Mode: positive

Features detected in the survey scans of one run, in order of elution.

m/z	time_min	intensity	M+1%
154.995	6.59	2.8e1	-
143.966	6.59	1.1e1	-
153.964	6.59	3.0e0	-
112.016	6.61	3.0e1	-
171.998	6.61	1.9e1	-
114.972	6.61	1.2e1	-
126.955	6.61	1.0e1	-
130.009	6.61	6.1e0	-
110.019	6.62	2.5e1	-
143.960	6.63	1.4e1	-
117.961	6.63	1.1e1	-
158.004	6.63	1.2e1	-
764.409	6.63	5.1e0	-
111.986	6.64	2.1e1	-
184.985	6.65	1.1e1	-
568.332	6.65	1.0e1	-
102.034	6.65	5.4e0	-
229.055	6.68	4.1e0	-
114.973	6.69	1.5e1	-
131.970	6.69	5.1e0	-
100.009	6.69	3.2e0	-
111.523	6.69	1.5e1	-
126.954	6.69	6.3e0	-
102.133	6.69	4.1e0	-
159.969	6.70	1.3e1	-
142.971	6.70	4.1e0	-
1284.975	6.70	3.0e0	-
112.517	6.72	6.1e0	-
102.087	6.72	5.1e0	-
185.997	6.73	4.1e0	-
169.981	6.74	2.0e1	-
241.891	6.74	1.3e1	-
127.037	6.74	3.0e0	-
102.016	6.75	6.1e0	-
165.981	6.75	6.1e0	-
116.975	6.75	5.6e0	-
117.935	6.75	6.1e0	-
115.968	6.76	1.9e1	-
113.018	6.76	6.1e0	-
147.965	6.76	4.1e0	-
156.972	6.78	1.5e1	-
303.881	6.78	1.0e1	-
117.965	6.79	1.0e1	-
165.987	6.79	6.1e0	-
114.973	6.81	1.7e1	-
113.013	6.81	1.0e1	-
130.002	6.81	5.1e0	-
146.975	6.81	3.0e0	-
149.954	6.81	7.1e0	-
100.510	6.82	1.5e1	-
158.002	6.82	1.5e1	-
895.228	6.83	5.1e0	-
111.986	6.84	2.1e1	-
114.969	6.85	1.2e1	-
142.968	6.85	9.1e0	-
112.522	6.85	4.1e0	-
661.186	6.85	3.0e0	-
171.993	6.86	1.4e1	-
112.517	6.86	6.1e0	-
102.088	6.86	4.4e0	-
154.990	6.87	2.5e1	-
169.977	6.87	1.9e1	-
127.974	6.87	8.0e0	-
139.994	6.88	2.2e1	-
100.510	6.89	1.5e1	-
117.936	6.89	1.1e1	-
126.967	6.89	7.1e0	-
138.982	6.89	4.1e0	-
158.009	6.91	1.3e1	-
100.011	6.91	7.1e0	-
111.983	6.92	2.6e1	-
102.507	6.92	4.1e0	-
176.973	6.93	9.8e0	-
201.008	6.94	9.1e0	-
599.316	6.96	3.1e1	-
169.982	6.96	2.1e1	-
241.893	6.96	1.4e1	-
145.928	6.96	9.1e0	-
237.944	6.96	3.0e0	-
156.985	6.97	9.9e0	-
113.016	6.97	8.2e0	-
112.516	6.98	8.1e0	-
102.035	6.98	5.1e0	-
110.018	6.98	2.2e1	-
111.523	6.98	1.3e1	-
149.027	6.98	5.3e0	-
581.297	6.98	5.1e0	-
158.006	6.99	2.2e1	-
497.152	7.00	2.5e1	-
498.145	7.00	1.0e1	-
137.999	7.01	5.1e0	-
896.403	7.01	3.0e0	-
154.997	7.02	1.9e1	-
158.003	7.03	1.4e1	-
142.972	7.04	7.1e0	-
869.242	7.04	6.7e0	-
600.296	7.04	5.1e0	-
617.311	7.06	5.1e0	-
1096.068	7.06	3.0e0	-
112.959	7.08	1.3e1	-
145.932	7.09	1.2e1	-
158.010	7.10	1.4e1	-
301.077	7.10	3.5e1	-
472.149	7.10	6.1e0	-
107.088	7.10	4.1e0	-
387.140	7.11	2.3e1	-
302.072	7.12	1.3e1	-
766.281	7.12	4.1e0	-
177.127	7.13	2.5e1	-
681.413	7.13	1.9e1	-
346.262	7.13	1.4e1	-
117.934	7.13	1.2e1	-
171.112	7.13	7.1e0	-
102.016	7.13	5.1e0	-
713.379	7.14	3.7e1	46
365.141	7.14	3.4e1	-
307.092	7.14	2.9e1	-
594.259	7.14	9.1e0	-
366.151	7.14	8.1e0	-
267.071	7.15	2.5e1	-
352.230	7.15	2.5e1	-
133.103	7.16	1.4e1	-
159.964	7.16	1.0e1	-
257.195	7.16	1.9e1	-
171.996	7.17	2.2e1	-
387.152	7.17	1.1e1	-
143.965	7.17	1.0e1	-
598.317	7.18	7.1e0	-
147.969	7.18	5.1e0	-
133.106	7.21	7.1e0	-
144.982	7.21	5.1e0	-
156.966	7.22	1.5e1	-
182.992	7.22	9.1e0	-
110.521	7.22	3.0e0	-
184.997	7.22	7.1e0	-
362.155	7.23	4.1e0	-
100.510	7.24	1.5e1	-
102.090	7.25	8.1e0	-
110.019	7.26	2.4e1	-
114.971	7.26	1.4e1	-
100.009	7.26	6.1e0	-
139.989	7.27	2.4e1	-
126.961	7.27	8.3e0	-
143.959	7.28	1.2e1	-
243.899	7.28	6.1e0	-
154.994	7.30	2.3e1	-
159.969	7.30	1.5e1	-
100.510	7.32	1.8e1	-
145.931	7.34	1.1e1	-
258.893	7.34	1.1e1	-
147.967	7.34	4.1e0	-
144.973	7.35	5.1e0	-
195.923	7.35	4.1e0	-
109.528	7.35	3.0e0	-
115.964	7.36	1.7e1	-
140.998	7.36	7.1e0	-
208.962	7.36	4.1e0	-
158.001	7.38	1.7e1	-
102.092	7.38	9.1e0	-
241.890	7.39	1.7e1	-
112.973	7.39	9.7e0	-
142.970	7.39	7.1e0	-
131.976	7.39	1.0e1	-
149.955	7.39	7.7e0	-
127.976	7.39	4.1e0	-
880.306	7.39	3.0e0	-
127.966	7.40	4.1e0	-
171.993	7.41	1.7e1	-
140.987	7.41	7.1e0	-
538.206	7.42	4.1e0	-
111.986	7.43	2.5e1	-
143.965	7.43	1.2e1	-
147.964	7.43	5.2e0	-
100.510	7.45	1.7e1	-
111.521	7.45	1.2e1	-
331.091	7.46	8.1e0	-
121.101	7.46	5.1e0	-
147.121	7.47	3.0e1	-
171.996	7.47	1.8e1	-
107.086	7.47	4.1e0	-
169.987	7.48	2.2e1	-
165.129	7.49	3.9e1	-
112.953	7.49	1.1e1	-
112.524	7.49	7.1e0	-
123.117	7.50	8.1e0	-
149.959	7.51	9.1e0	-
177.130	7.53	2.8e1	-
154.995	7.53	2.5e1	-
139.989	7.54	1.7e1	-
348.275	7.54	1.6e1	-
159.971	7.54	1.4e1	-
241.892	7.54	1.4e1	-
364.156	7.54	1.2e1	-
195.591	7.55	8.1e0	-
213.152	7.56	3.2e1	-
196.140	7.56	2.6e1	-
159.117	7.56	2.4e1	-
389.173	7.56	2.2e1	-
114.971	7.56	1.1e1	-
596.314	7.56	8.1e0	-
100.009	7.56	6.1e0	-
612.301	7.57	3.5e1	63
718.418	7.57	1.8e1	-
167.140	7.57	1.7e1	-
425.181	7.57	1.0e1	-
102.011	7.57	6.1e0	-
489.363	7.57	6.1e0	-
278.222	7.57	2.6e1	-
169.980	7.57	1.7e1	-
481.332	7.57	1.5e1	-
102.097	7.57	6.1e0	-
388.179	7.58	1.1e1	-
115.968	7.59	1.6e1	-
150.140	7.59	6.1e0	-
112.965	7.61	1.1e1	-
165.132	7.63	1.3e1	-
113.016	7.63	8.0e0	-
123.125	7.63	4.1e0	-
601.329	7.64	3.6e1	-
109.104	7.64	8.7e0	-
601.322	7.65	3.9e1	-
296.232	7.65	2.0e1	-
137.137	7.66	2.2e1	-
270.090	7.66	1.6e1	-
310.104	7.66	1.4e1	-
239.076	7.66	1.3e1	-
369.210	7.66	1.0e1	-
273.084	7.67	2.4e1	-
227.126	7.67	1.6e1	-
184.990	7.67	1.5e1	-
467.278	7.67	6.8e0	-
135.119	7.68	2.4e1	-
241.893	7.68	1.0e1	-
123.080	7.68	9.1e0	-
171.999	7.69	1.5e1	-
111.523	7.69	1.0e1	-
113.019	7.69	6.1e0	-
169.976	7.70	1.4e1	-
105.073	7.71	8.1e0	-
142.967	7.71	5.1e0	-
115.962	7.72	1.4e1	-
101.502	7.73	3.0e0	-
115.967	7.74	1.8e1	-
117.937	7.74	5.1e0	-
268.081	7.75	1.7e1	-
143.966	7.75	1.4e1	-
145.931	7.75	1.3e1	-
111.986	7.75	2.0e1	-
156.969	7.75	1.9e1	-
158.008	7.75	1.7e1	-
127.973	7.75	7.1e0	-
111.982	7.76	2.0e1	-
131.971	7.76	5.1e0	-
130.013	7.77	7.1e0	-
101.508	7.77	4.1e0	-
155.986	7.78	5.1e0	-
139.992	7.79	1.9e1	-
303.881	7.79	6.0e0	-
100.966	7.79	4.1e0	-
129.954	7.80	5.1e0	-
204.970	7.80	5.1e0	-
112.961	7.81	1.5e1	-
201.015	7.81	1.3e1	-
112.515	7.82	1.2e1	-
144.981	7.83	6.1e0	-
213.884	7.84	5.1e0	-
111.520	7.85	1.2e1	-
100.513	7.86	2.5e1	-
182.986	7.86	1.6e1	-
684.250	7.86	8.5e0	-
140.955	7.86	6.1e0	-
101.015	7.86	5.1e0	-
283.251	7.87	1.9e1	-
100.011	7.87	8.1e0	-
111.983	7.87	2.0e1	-
602.348	7.87	1.4e1	-
160.972	7.87	3.0e0	-
301.260	7.89	3.7e1	-
639.255	7.89	3.4e1	-
679.276	7.89	1.3e1	-
485.298	7.89	1.0e1	-
102.131	7.89	6.6e0	-
117.965	7.90	7.1e0	-
114.976	7.91	1.0e1	-
169.976	7.92	1.3e1	-
529.274	7.92	7.8e0	-
165.992	7.92	6.1e0	-
568.319	7.93	3.1e1	-
532.302	7.93	1.4e1	-
101.074	7.93	4.1e0	-
143.965	7.95	1.2e1	-
111.524	7.95	1.1e1	-
738.191	7.95	5.1e0	-
568.332	7.96	2.6e1	-
291.190	7.96	4.8e0	-
111.987	7.97	1.8e1	-
243.884	7.97	7.6e0	-
124.965	7.97	5.1e0	-
140.992	7.98	7.1e0	-
126.965	7.98	6.1e0	-
637.244	7.98	5.9e0	-
145.931	7.98	1.1e1	-
679.281	7.99	1.3e1	-
568.322	8.00	1.7e1	-
241.890	8.01	1.9e1	-
169.982	8.01	1.9e1	-
257.232	8.01	1.5e1	-
143.043	8.01	3.0e0	-
143.963	8.02	1.4e1	-
154.998	8.03	2.6e1	-
165.983	8.03	5.1e0	-
115.965	8.04	1.8e1	-
201.016	8.05	8.1e0	-
187.946	8.06	4.1e0	-
110.519	8.06	3.0e0	-
115.969	8.07	2.4e1	-
224.000	8.07	5.1e0	-
153.977	8.07	5.1e0	-
143.960	8.08	1.5e1	-
258.893	8.08	1.3e1	-
303.889	8.08	1.1e1	-
112.521	8.08	9.7e0	-
144.989	8.08	8.1e0	-
127.969	8.10	7.1e0	-
100.009	8.10	5.1e0	-
111.987	8.10	2.5e1	-
116.973	8.10	3.0e0	-
169.983	8.11	2.1e1	-
142.960	8.11	7.1e0	-
155.997	8.11	4.1e0	-
262.861	8.12	4.1e0	-
182.984	8.13	2.4e1	-
110.022	8.15	2.7e1	-
149.957	8.16	9.1e0	-
147.976	8.16	7.1e0	-
208.936	8.16	5.1e0	-
158.006	8.16	1.9e1	-
184.984	8.16	1.5e1	-
130.012	8.16	1.2e1	-
153.012	8.16	4.1e0	-
449.258	8.17	5.1e0	-
114.976	8.18	1.4e1	-
275.893	8.21	6.1e0	-
113.020	8.22	7.1e0	-
100.009	8.22	9.8e0	-
229.199	8.22	8.3e0	-
147.975	8.22	6.1e0	-
153.986	8.22	5.5e0	-
102.093	8.23	6.1e0	-
111.682	8.24	3.0e0	-
169.977	8.25	2.1e1	-
139.990	8.26	1.6e1	-
111.524	8.26	1.5e1	-
241.889	8.27	1.7e1	-
143.039	8.28	6.1e0	-
193.165	8.28	5.1e0	-
153.127	8.28	4.1e0	-
115.969	8.29	1.7e1	-
156.973	8.29	1.5e1	-
113.015	8.29	6.1e0	-
159.965	8.30	1.5e1	-
130.010	8.30	6.5e0	-
127.979	8.30	5.1e0	-
169.981	8.31	2.4e1	-
100.509	8.31	2.2e1	-
144.991	8.31	4.1e0	-
116.972	8.32	3.0e0	-
366.168	8.33	4.1e0	-
147.964	8.34	5.1e0	-
547.292	8.38	1.0e1	-
124.958	8.38	5.1e0	-
143.966	8.39	1.5e1	-
303.892	8.39	1.2e1	-
102.092	8.39	5.2e0	-
141.002	8.40	1.1e1	-
145.930	8.40	1.3e1	-
101.011	8.40	6.1e0	-
149.025	8.40	4.1e0	-
102.030	8.41	8.1e0	-
110.523	8.42	6.1e0	-
321.916	8.42	3.0e0	-
111.523	8.43	1.8e1	-
258.889	8.43	1.5e1	-
115.965	8.45	1.8e1	-
199.995	8.45	1.1e1	-
102.098	8.45	5.1e0	-
110.019	8.46	2.8e1	-
467.270	8.46	8.1e0	-
117.958	8.46	8.0e0	-
112.518	8.48	1.2e1	-
159.970	8.49	2.0e1	-
185.986	8.50	5.1e0	-
299.235	8.51	4.1e0	-
127.972	8.51	6.1e0	-
169.982	8.52	2.4e1	-
102.032	8.52	7.1e0	-
321.912	8.52	3.0e0	-
154.992	8.54	2.7e1	-
117.931	8.54	5.1e0	-
114.969	8.55	1.3e1	-
